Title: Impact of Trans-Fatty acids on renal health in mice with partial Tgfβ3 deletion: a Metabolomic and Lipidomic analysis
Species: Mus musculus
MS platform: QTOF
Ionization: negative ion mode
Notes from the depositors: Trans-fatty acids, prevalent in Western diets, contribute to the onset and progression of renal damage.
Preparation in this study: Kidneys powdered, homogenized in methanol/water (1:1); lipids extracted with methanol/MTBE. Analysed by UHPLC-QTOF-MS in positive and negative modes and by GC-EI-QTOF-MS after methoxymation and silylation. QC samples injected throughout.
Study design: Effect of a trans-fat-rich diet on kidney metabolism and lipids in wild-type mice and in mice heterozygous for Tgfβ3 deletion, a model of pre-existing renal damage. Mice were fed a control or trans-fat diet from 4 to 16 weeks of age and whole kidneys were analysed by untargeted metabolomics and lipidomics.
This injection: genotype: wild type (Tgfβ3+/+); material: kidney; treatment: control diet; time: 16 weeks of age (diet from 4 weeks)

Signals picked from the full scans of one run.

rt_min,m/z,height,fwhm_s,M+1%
3.65,445.252,1.2e3,9,-
3.66,490.179,1.7e3,8,45
3.66,638.399,1.1e3,26,-
3.66,176.951,1.1e3,61,-
3.68,114.949,1.1e3,37,-
3.70,654.364,3.4e3,12,36
3.70,330.978,1.1e3,33,-
3.71,636.386,1.3e3,34,-
3.71,369.014,1.1e3,17,-
3.73,622.339,2.0e3,14,37
3.73,564.331,1.2e3,10,-
3.75,221.974,1.3e3,16,-
3.78,578.346,3.3e3,10,32
3.78,623.218,1.5e3,23,-
3.78,624.224,1.4e3,24,-
3.80,283.264,3.7e3,13,25
3.80,580.234,2.9e3,9,-
3.80,473.164,2.2e3,9,-
3.80,504.182,1.6e3,9,-
3.80,489.208,1.5e3,8,-
3.81,548.297,3.1e3,10,30
3.81,625.231,1.8e3,11,41
3.81,463.209,1.8e3,9,-
3.81,518.163,1.1e3,12,-
3.83,684.409,2.5e3,14,38
3.85,698.425,3.3e3,14,52
3.86,437.268,3.4e3,20,21
3.86,546.282,1.6e3,18,28
3.86,451.230,1.1e3,6,-
3.88,449.164,3.7e3,8,26
3.88,439.209,2.9e3,8,-
3.88,413.213,2.6e3,9,-
3.88,465.207,2.4e3,9,35
3.88,480.181,2.2e3,8,-
3.88,494.160,2.0e3,8,37
3.88,437.213,1.7e3,8,-
3.88,389.210,1.2e3,9,-
3.88,433.191,1.2e3,7,-
3.90,470.161,2.7e3,8,39
3.90,456.182,2.5e3,8,47
3.90,618.217,1.5e3,9,64
3.90,371.220,1.1e3,7,-
3.90,571.094,1.0e3,7,-
3.90,445.254,1.0e3,4,-
3.91,427.229,1.4e3,7,-
3.91,152.994,1.1e3,20,-
3.93,668.412,1.3e3,14,-
3.93,552.367,1.1e3,21,-
3.95,625.105,1.3e3,282,-
3.95,504.067,1.2e3,403,-
3.96,349.242,1.1e3,10,-
3.98,713.285,1.2e3,17,62
3.98,668.286,1.2e3,17,-
4.01,636.351,1.8e3,23,56
4.01,409.272,1.7e3,21,-
4.05,256.954,2.5e3,446,-
4.05,150.964,1.1e3,83,-
4.06,258.916,1.1e3,75,-
4.13,664.348,1.4e3,19,50
4.13,281.967,1.1e3,27,-
4.15,256.934,1.2e3,99,-
4.16,235.926,2.0e3,98,-
4.20,419.257,2.8e3,16,31
4.21,283.009,1.4e3,257,-
4.23,221.972,1.1e3,11,-
4.26,473.283,1.7e3,32,37
4.28,606.377,2.2e3,10,31
4.28,299.024,1.2e3,62,-
4.33,207.976,1.2e3,90,-
4.38,357.173,1.8e3,13,-
4.38,418.164,1.5e3,10,-
4.38,313.182,1.3e3,13,-
4.38,467.191,1.2e3,9,-
4.38,565.263,1.2e3,13,-
4.38,240.061,1.2e3,87,-
4.40,594.217,3.5e3,11,45
4.40,365.210,2.2e3,9,-
4.40,481.206,2.1e3,9,34
4.40,385.192,1.7e3,11,-
4.40,391.135,1.7e3,9,-
4.40,460.214,1.6e3,11,-
4.40,437.232,1.5e3,9,-
4.40,563.091,1.4e3,16,-
4.40,537.067,1.2e3,7,-
4.40,455.206,1.2e3,8,-
4.40,469.150,1.2e3,9,-
4.40,492.186,1.2e3,13,-
4.40,419.250,1.1e3,11,-
4.40,656.396,1.1e3,8,-
4.40,436.132,1.1e3,10,-
4.40,531.123,1.0e3,11,-
4.41,403.229,3.6e3,8,24
4.41,547.094,2.5e3,13,34
4.41,463.232,1.6e3,13,-
4.41,580.362,1.6e3,13,-
4.41,442.167,1.2e3,9,-
4.41,323.220,1.2e3,10,-
4.41,491.246,1.1e3,11,-
4.41,363.214,1.1e3,10,-
4.43,518.091,1.6e3,11,40
4.43,683.061,1.0e3,63,70
4.46,221.969,1.2e3,15,-
4.48,451.283,2.6e3,14,-
4.55,594.378,1.8e3,14,-
4.60,630.378,1.2e3,36,-
4.65,329.249,2.3e3,10,29
4.66,430.048,1.6e3,297,-
4.71,502.224,2.7e3,10,27
4.71,281.966,1.3e3,56,-
4.75,256.933,1.1e3,44,-
4.75,221.975,1.0e3,8,-
4.81,357.028,2.7e3,294,26
4.81,644.393,1.2e3,12,-
4.83,420.844,1.1e3,99,-
4.86,196.970,2.0e3,316,-
4.88,186.935,1.1e3,127,-
4.90,458.198,3.2e3,9,31
4.90,429.244,1.3e3,9,-
4.90,620.233,1.2e3,14,61
4.90,573.110,1.1e3,11,-
4.91,443.223,3.4e3,11,26
4.91,472.177,2.6e3,10,36
4.91,544.107,1.0e3,10,-
4.93,653.101,1.1e3,308,-
4.95,415.228,2.0e3,10,-
4.95,429.190,1.4e3,16,-
4.95,118.941,1.2e3,218,-
4.96,561.302,2.4e3,11,34
4.96,648.153,1.3e3,10,-
4.96,794.084,1.3e3,10,-
4.96,580.227,1.2e3,12,53
4.98,570.210,2.4e3,9,33
4.98,207.980,1.1e3,8,-
5.00,447.271,2.3e3,9,31
5.00,535.302,2.0e3,9,-
5.00,500.228,1.3e3,7,-
5.03,132.906,1.2e3,81,-
5.08,156.997,1.1e3,261,-
5.09,651.104,2.2e3,362,67
5.11,149.908,2.2e3,518,-
5.14,656.393,1.4e3,18,57
5.19,221.948,2.1e3,151,-
5.21,327.963,1.1e3,28,-
5.31,236.950,1.2e3,144,-
5.34,207.977,1.3e3,43,-
5.34,221.975,1.1e3,22,-
5.36,242.977,1.1e3,287,-
5.39,100.953,1.7e3,195,-
5.41,533.293,2.2e3,13,35
5.41,225.003,1.5e3,241,-
5.43,256.934,1.1e3,21,-
5.43,151.896,1.1e3,40,-
5.49,160.895,1.1e3,490,-
5.54,198.966,2.7e3,387,-
5.54,151.923,1.9e3,529,-
5.56,235.926,2.2e3,39,-
5.59,185.884,1.2e3,152,-
5.59,330.976,1.0e3,25,-
5.63,195.913,1.1e3,343,-
5.68,900.558,1.1e3,138,-
5.73,784.477,1.1e3,28,-
5.74,874.541,1.2e3,75,-
5.78,872.528,1.1e3,52,-
5.79,238.981,1.1e3,118,-
5.81,866.576,1.2e3,53,-
5.83,221.973,1.2e3,8,-
5.84,225.001,1.5e3,6,-
5.86,299.025,1.1e3,68,-
5.91,150.915,1.5e3,416,-
5.91,281.967,1.4e3,65,-
5.94,207.919,1.1e3,31,-
5.96,830.517,1.2e3,67,-
5.96,842.518,1.1e3,110,-
5.99,256.934,1.4e3,51,-
6.01,327.963,1.0e3,4,-
6.03,119.010,1.2e3,29,-
6.06,221.973,1.3e3,23,-
6.08,244.972,2.3e3,369,-
6.09,234.913,1.1e3,419,-
6.11,152.898,1.4e3,11,-
6.13,810.494,1.1e3,58,-
6.24,351.253,1.5e3,13,-
6.24,491.263,1.2e3,12,-
6.26,385.203,1.5e3,13,-
6.26,509.237,1.3e3,12,-
6.26,578.084,1.2e3,470,-
6.28,417.244,2.6e3,12,-
6.28,546.122,1.4e3,14,46
6.28,591.121,1.1e3,12,52
6.28,464.164,1.1e3,10,-
6.28,497.182,1.1e3,13,-
6.29,622.248,2.1e3,13,53
6.29,103.950,1.2e3,82,-
6.29,419.166,1.1e3,15,-
6.29,188.948,1.1e3,56,-
6.29,488.244,1.0e3,13,-
6.31,575.126,1.8e3,15,-
6.31,413.223,1.2e3,11,-
6.33,431.259,1.8e3,12,-
6.43,221.951,2.1e3,6,-
6.43,248.965,1.1e3,33,-
6.44,281.964,1.2e3,7,-
6.48,898.544,1.1e3,91,66
6.53,235.926,2.4e3,52,-
6.53,818.515,1.1e3,60,-
6.66,281.967,1.3e3,21,-
6.68,255.943,1.1e3,29,-
6.73,330.977,1.4e3,87,-
6.74,221.971,1.4e3,17,-
6.76,236.951,1.2e3,53,-
6.78,188.934,1.0e3,138,-
6.86,207.977,1.4e3,149,-
6.98,756.482,1.1e3,30,58
6.99,833.537,1.3e3,35,-
7.03,834.548,2.2e3,34,-
7.04,832.534,2.5e3,35,-
7.08,835.552,1.1e3,28,-
7.13,330.979,1.1e3,11,-
7.14,99.945,1.1e3,110,-
7.16,150.964,1.2e3,121,-
7.18,119.010,1.4e3,12,-
7.19,282.011,2.5e3,296,-
7.21,221.974,1.4e3,10,-
7.24,433.966,1.3e3,361,-
7.24,281.963,1.2e3,11,-
7.33,725.122,2.2e3,196,-
7.33,292.980,1.1e3,67,-
7.34,151.896,1.0e3,20,-
7.36,816.535,1.1e3,80,-
7.38,503.067,2.6e3,491,-
7.38,828.538,1.2e3,134,-
7.43,812.509,3.1e3,28,54
7.43,283.009,1.5e3,152,-
7.43,221.972,1.3e3,9,-
7.43,119.009,1.2e3,5,-
7.44,727.118,1.3e3,194,-
7.46,814.522,2.1e3,72,59
7.49,243.890,1.3e3,116,-
7.53,226.966,1.0e3,42,-
7.53,207.991,1.0e3,25,-
7.54,193.030,1.7e3,262,-
7.54,736.517,1.1e3,14,66
7.58,363.928,1.0e3,134,-
7.59,900.567,1.6e3,42,-
7.64,255.943,1.3e3,77,-
7.66,369.012,1.2e3,110,-
7.71,756.483,1.6e3,17,47
7.71,248.963,1.0e3,82,-
7.73,119.010,1.4e3,9,-
7.74,430.007,2.6e3,292,-
7.74,218.884,1.1e3,11,-
7.78,770.497,1.7e3,21,47
7.78,117.934,1.1e3,60,-
7.81,301.933,1.6e3,182,-
7.81,132.906,1.1e3,257,-
7.83,386.983,1.6e3,153,-
7.88,699.124,1.1e3,202,-
7.93,882.549,1.6e3,85,-
7.94,221.975,1.5e3,31,-
7.96,152.899,1.4e3,52,-
7.99,826.524,1.1e3,77,-
7.99,292.981,1.0e3,12,-
8.04,218.885,1.1e3,18,-
8.06,858.545,1.7e3,70,63
8.09,521.993,2.8e3,186,-
8.09,401.975,1.3e3,316,-
8.11,802.519,1.5e3,47,43
8.13,255.941,1.1e3,10,-
8.14,221.975,1.6e3,15,-
8.19,330.977,1.5e3,99,-
8.21,336.861,2.2e3,199,-
8.21,296.993,1.2e3,254,-
8.21,402.976,1.1e3,327,-
8.23,237.020,1.7e3,217,-
8.28,758.497,2.0e3,17,-
8.28,830.554,1.6e3,48,-
8.29,248.964,1.1e3,21,-
8.33,239.905,2.1e3,287,-
8.33,448.977,1.9e3,227,-
8.34,759.500,1.1e3,19,-
8.41,304.913,2.6e3,512,-
8.41,221.976,1.3e3,8,-
8.43,740.487,1.0e3,28,-
8.44,218.885,1.0e3,8,-
8.46,796.513,2.2e3,28,47
8.51,884.563,1.2e3,117,52
8.54,598.008,1.2e3,230,-
8.56,340.985,1.9e3,185,-
8.56,202.929,1.0e3,151,-
8.58,957.974,1.2e3,54,-
8.63,746.046,1.4e3,168,-
8.63,371.005,1.1e3,86,-
8.64,235.926,2.9e3,120,-
8.64,745.049,1.2e3,164,-
8.64,292.980,1.2e3,25,-
8.66,355.987,2.1e3,182,-
8.66,377.949,1.2e3,152,-
8.68,281.966,1.8e3,123,-
8.68,284.987,1.4e3,263,-
8.69,596.011,1.8e3,328,-
8.71,293.987,3.3e3,259,-
8.73,744.048,2.0e3,166,-
8.78,812.510,2.3e3,15,57
8.81,292.987,1.0e3,13,-
8.83,451.970,1.5e3,140,-
8.83,188.933,1.1e3,24,-
8.86,374.955,3.2e3,180,-
8.88,339.988,3.8e3,298,-
8.88,533.023,3.4e3,457,-
8.88,534.021,2.1e3,449,-
8.88,382.989,1.1e3,41,-
8.89,299.937,3.8e3,182,-
8.91,413.003,2.1e3,296,-
8.91,256.934,1.9e3,168,-
8.93,207.976,1.4e3,263,-
8.93,770.498,1.2e3,34,-
8.94,449.972,2.1e3,147,-
8.94,239.018,1.1e3,148,-
8.94,198.893,1.1e3,85,-
8.94,371.958,1.1e3,229,-
8.96,329.959,1.6e3,159,-
8.96,956.974,1.1e3,31,-
8.98,281.966,1.6e3,36,-
8.99,253.999,1.1e3,73,-
9.03,99.945,1.1e3,100,-
9.04,181.927,2.4e3,179,-
9.04,816.538,2.0e3,47,50
9.06,207.921,1.1e3,149,-
9.08,860.562,1.4e3,41,-
9.08,368.006,1.2e3,130,-
9.09,672.027,1.2e3,294,-
9.11,256.953,1.8e3,26,-
9.13,235.926,2.6e3,18,-
9.13,818.550,1.8e3,28,53
9.13,726.119,1.5e3,205,-
9.13,327.961,1.1e3,35,-
9.16,336.862,1.9e3,66,-
9.16,456.008,1.3e3,183,-
9.16,862.580,1.2e3,37,-
9.19,381.988,3.1e3,264,-
9.19,330.954,2.1e3,181,-
9.19,180.917,2.0e3,228,-
9.19,812.512,1.2e3,19,52
9.19,300.937,1.0e3,20,-
9.21,522.993,1.3e3,182,-
9.21,467.918,1.1e3,95,-
9.23,460.002,3.5e3,272,-
9.24,523.990,1.7e3,150,-
9.24,221.975,1.5e3,12,-
9.26,255.944,1.3e3,76,-
9.26,792.494,1.2e3,10,-
9.26,299.025,1.1e3,57,-
9.28,431.005,1.1e3,175,-
9.29,670.030,2.0e3,302,-
9.29,754.503,1.4e3,80,54
9.31,948.992,1.6e3,7,139
9.31,799.140,1.0e3,38,-
9.39,218.885,1.3e3,28,-
9.39,495.324,1.2e3,12,53
9.41,235.926,2.9e3,13,-
9.41,887.671,2.8e3,11,66
9.41,677.208,2.6e3,12,39
9.41,560.215,1.9e3,18,-
9.41,552.268,1.6e3,15,46
9.41,916.621,1.2e3,16,75
9.43,930.941,2.8e3,205,28
9.43,667.180,2.4e3,11,35
9.43,564.251,1.6e3,17,-
9.43,546.190,1.3e3,12,-
9.43,323.901,1.1e3,15,-
9.43,950.946,1.0e3,54,-
9.44,288.936,1.3e3,477,-
9.44,611.321,1.1e3,15,-
9.44,137.900,1.1e3,92,-
9.44,505.802,1.1e3,362,-
9.44,426.968,1.1e3,52,-
9.46,995.939,1.9e3,47,-
9.54,226.967,1.1e3,122,-
9.56,740.486,1.7e3,15,47
9.58,313.079,1.0e3,226,-
9.61,320.887,3.8e3,559,-
9.61,117.934,1.0e3,93,-
9.63,920.595,2.1e3,15,58
9.64,255.944,1.1e3,7,-
9.69,281.963,1.1e3,6,-
9.73,138.907,1.5e3,84,-
9.74,248.963,1.2e3,67,-
9.76,207.975,1.4e3,32,-
9.78,842.548,1.7e3,56,-
9.79,651.104,1.4e3,173,-
9.79,779.505,1.3e3,21,-
9.81,798.529,3.9e3,21,51
9.81,742.503,1.9e3,24,48
9.84,292.987,1.0e3,10,-
9.89,327.961,1.1e3,30,-
9.93,299.026,1.0e3,17,-
9.94,211.021,1.5e3,53,-
10.03,218.884,1.2e3,40,-
10.04,226.998,2.8e3,180,-
10.04,152.899,1.1e3,22,-
